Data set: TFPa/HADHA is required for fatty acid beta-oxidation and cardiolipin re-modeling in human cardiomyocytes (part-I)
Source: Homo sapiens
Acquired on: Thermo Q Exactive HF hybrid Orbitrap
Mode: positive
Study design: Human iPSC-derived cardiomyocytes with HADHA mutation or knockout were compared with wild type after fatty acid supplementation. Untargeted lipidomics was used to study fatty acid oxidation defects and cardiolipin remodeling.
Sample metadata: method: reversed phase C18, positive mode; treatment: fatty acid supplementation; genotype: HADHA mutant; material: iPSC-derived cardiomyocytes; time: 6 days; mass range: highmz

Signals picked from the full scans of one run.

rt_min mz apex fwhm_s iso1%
5.90 1501.591 1.8e5 3 62
5.90 1907.884 1.6e5 2 87
5.90 1329.863 1.5e5 4 74
5.90 1899.868 1.4e5 5 132
5.90 1869.876 1.3e5 7 75
5.90 1514.586 1.3e5 4 -
5.90 1526.595 1.2e5 4 -
5.90 1518.267 1.2e5 3 97
5.90 1469.109 9.9e4 2 -
5.90 1873.868 8.7e4 7 147
5.90 1829.864 8.5e4 3 127
5.91 1902.880 2.2e5 5 -
5.91 1947.886 6.5e4 3 -
5.92 1898.410 1.0e5 5 -
5.92 1505.609 6.2e4 3 -
5.93 1486.116 2.7e5 6 -
5.93 1892.887 2.6e5 4 75
5.93 1905.390 2.5e5 4 -
5.93 1616.208 2.2e5 4 96
5.93 1889.865 2.0e5 2 108
5.93 1515.589 1.8e5 4 92
5.93 1881.893 1.5e5 5 -
5.93 1527.597 1.4e5 4 112
5.93 1503.609 1.3e5 5 -
5.93 1514.374 7.4e4 2 -
5.94 1525.585 6.4e4 2 -
5.95 1459.116 3.3e5 5 -
5.95 1900.889 3.1e5 4 87
5.95 1916.390 3.1e5 3 77
5.95 1901.386 3.0e5 2 79
5.95 1905.897 2.8e5 3 102
5.95 1906.395 2.8e5 5 89
5.95 1918.912 2.7e5 4 92
5.95 1544.625 2.6e5 2 90
5.95 1923.905 2.4e5 3 99
5.95 1932.405 2.2e5 2 51
5.95 1351.845 2.1e5 5 -
5.95 1579.115 2.0e5 2 -
5.95 1519.615 2.0e5 2 219
5.95 1937.400 2.0e5 2 99
5.95 1938.913 1.9e5 1 82
5.95 1883.394 1.9e5 4 76
5.95 1894.398 1.9e5 3 142
5.95 1941.903 1.7e5 2 113
5.95 1536.639 1.7e5 4 -
5.95 1941.406 1.5e5 2 118
5.95 1883.883 1.5e5 7 122
5.95 1944.912 1.4e5 2 124
5.95 1946.404 1.4e5 2 -
5.95 1948.415 1.3e5 2 -
5.95 1540.602 1.3e5 2 121
5.95 1620.151 1.2e5 6 -
5.95 1552.612 1.2e5 2 123
5.95 1501.146 1.2e5 3 -
5.95 1887.896 1.1e5 2 -
5.95 1569.091 1.1e5 2 -
5.95 1951.416 1.0e5 3 139
5.95 1507.615 9.8e4 3 112
5.95 1522.640 9.5e4 3 -
5.95 1521.899 9.5e4 3 138
5.95 1872.897 7.8e4 2 -
5.95 1622.172 7.0e4 2 -
5.95 1353.845 5.9e4 3 -
5.95 1922.426 1.2e5 3 -
5.95 1566.622 9.0e4 2 -
5.96 1574.639 6.6e4 2 100
5.97 1534.111 3.2e5 2 84
5.97 1555.126 3.2e5 4 -
5.97 1946.917 1.8e5 3 -
5.97 1488.118 1.7e5 4 93
5.97 1936.926 1.7e5 3 112
5.97 1558.631 1.5e5 3 93
5.97 1948.922 1.4e5 1 -
5.97 1922.920 1.3e5 3 -
5.97 1548.635 1.2e5 2 -
5.97 1952.936 1.2e5 3 -
5.97 1487.104 1.1e5 5 -
5.97 1534.639 1.0e5 3 86
5.97 1546.638 1.0e5 3 287
5.97 1962.437 9.7e4 3 -
5.97 1518.603 5.6e4 2 -
5.98 1597.152 2.1e5 3 -
5.98 1567.673 1.9e5 3 -
5.98 1494.175 1.9e5 4 -
5.98 1550.650 1.8e5 3 65
5.98 1603.130 1.7e5 2 74
5.98 1610.136 1.5e5 2 92
5.98 1562.647 1.3e5 5 -
5.98 1542.652 1.1e5 2 -
5.98 1564.660 1.0e5 5 -
5.98 1942.445 9.7e4 2 169
5.99 1949.963 1.7e5 5 -
5.99 1555.668 1.6e5 3 175
5.99 1947.954 1.6e5 1 -
5.99 1949.449 1.5e5 5 80
5.99 1583.657 1.2e5 2 -
5.99 1638.166 1.2e5 2 -
5.99 1961.465 1.1e5 4 -
5.99 1225.856 6.0e4 2 -
5.99 1560.136 3.5e5 3 -
5.99 1596.248 1.1e5 4 -
5.99 1239.365 1.0e5 4 -
5.99 1220.379 8.9e4 3 89
5.99 1540.658 4.8e4 3 -
6.00 1619.680 8.7e4 4 141
6.01 1610.744 2.1e5 2 -
6.01 1215.929 2.0e5 4 174
6.01 1203.424 1.5e5 4 115
6.01 1574.700 1.5e5 3 78
6.01 1956.471 1.2e5 4 -
6.01 1522.200 8.5e4 2 -
6.01 1242.378 8.4e4 3 94
6.01 1644.680 6.8e4 2 -
6.01 1251.828 5.9e4 5 -
6.01 1992.012 3.5e5 2 168
6.01 1233.385 3.3e5 3 138
6.01 1656.163 3.1e5 3 88
6.01 1585.697 2.6e5 3 69
6.01 1582.691 2.4e5 2 -
6.01 1962.483 2.4e5 3 126
6.01 1985.495 2.4e5 3 -
6.01 1978.989 2.2e5 3 -
6.01 1960.971 1.8e5 4 123
6.01 1596.717 1.8e5 3 69
6.01 1595.238 1.7e5 3 -
6.01 1639.198 1.5e5 3 111
6.01 1230.376 1.5e5 2 85
6.01 1618.179 1.3e5 6 -
6.01 1563.657 1.2e5 3 -
6.01 1656.664 1.1e5 2 244
6.01 1262.863 1.1e5 2 103
6.01 1534.209 1.1e5 4 -
6.01 1240.360 1.0e5 3 88
6.01 1674.164 9.2e4 3 71
6.01 1646.192 8.9e4 2 -
6.01 1254.373 8.7e4 3 -
6.01 1232.382 8.0e4 3 82
6.01 1228.856 7.4e4 3 -
6.01 1267.870 7.1e4 2 -
6.01 1623.692 5.9e4 2 -
6.02 1627.694 3.4e5 3 115
6.02 1579.679 2.9e5 5 -
6.02 1986.000 2.4e5 3 -
6.02 1972.981 2.3e5 4 -
6.02 1990.005 2.2e5 2 -
6.02 1986.979 2.2e5 4 -
6.02 1659.169 2.1e5 3 60
6.02 1557.180 2.1e5 5 -
6.02 1595.692 2.0e5 3 -
6.02 1990.977 2.0e5 3 -
6.02 1636.159 2.0e5 4 65
6.02 1606.681 2.0e5 5 98
6.02 1990.489 1.9e5 4 -
6.02 1201.389 1.9e5 3 113
6.02 1557.694 1.9e5 4 64
6.02 1970.987 1.8e5 3 -
6.02 1624.685 1.8e5 3 110
6.02 1999.006 1.7e5 3 -
6.02 1577.674 1.6e5 4 -
6.02 1666.193 1.5e5 2 81
6.02 1238.862 1.5e5 4 59
6.02 1650.156 1.5e5 4 111
6.02 1665.163 1.4e5 3 -
6.02 1951.976 1.4e5 3 74
6.02 1951.489 1.4e5 2 74
6.02 1620.171 1.4e5 5 87
6.02 1208.395 1.3e5 3 117
6.02 1577.624 1.3e5 7 -
6.02 1644.194 1.2e5 2 -
6.02 1618.666 1.2e5 5 -
6.02 1210.881 1.1e5 2 -
6.02 1934.947 9.6e4 3 79
6.02 1645.139 9.3e4 2 -
6.02 1219.880 8.5e4 4 -
6.03 1217.415 2.9e5 3 162
6.03 1247.392 1.2e5 3 80
6.03 1683.180 9.5e4 3 123
6.03 1244.876 8.8e4 2 -
6.03 1649.150 7.8e4 4 -
6.03 1252.831 7.6e4 4 -
6.04 1592.683 2.3e5 5 227
6.04 1996.000 2.0e5 3 135
6.04 1642.195 1.6e5 3 -
6.04 1981.001 1.6e5 3 173
6.04 1662.164 9.7e4 4 -
6.04 1222.399 7.5e4 3 -
6.05 1632.207 3.4e5 4 85
6.05 1977.968 2.8e5 5 147
6.05 1964.482 2.4e5 4 130
6.05 1601.712 2.3e5 3 -
6.05 1605.668 2.0e5 5 -
6.05 1597.672 1.5e5 3 -
6.05 1559.663 1.4e5 2 -
6.05 1608.663 1.3e5 5 -
6.05 1207.362 1.0e5 2 -
6.05 1974.973 3.6e5 5 -
6.05 1987.476 3.2e5 4 -
6.05 1988.974 2.9e5 4 82
6.05 1989.474 2.7e5 4 -
6.05 1555.192 2.6e5 5 -
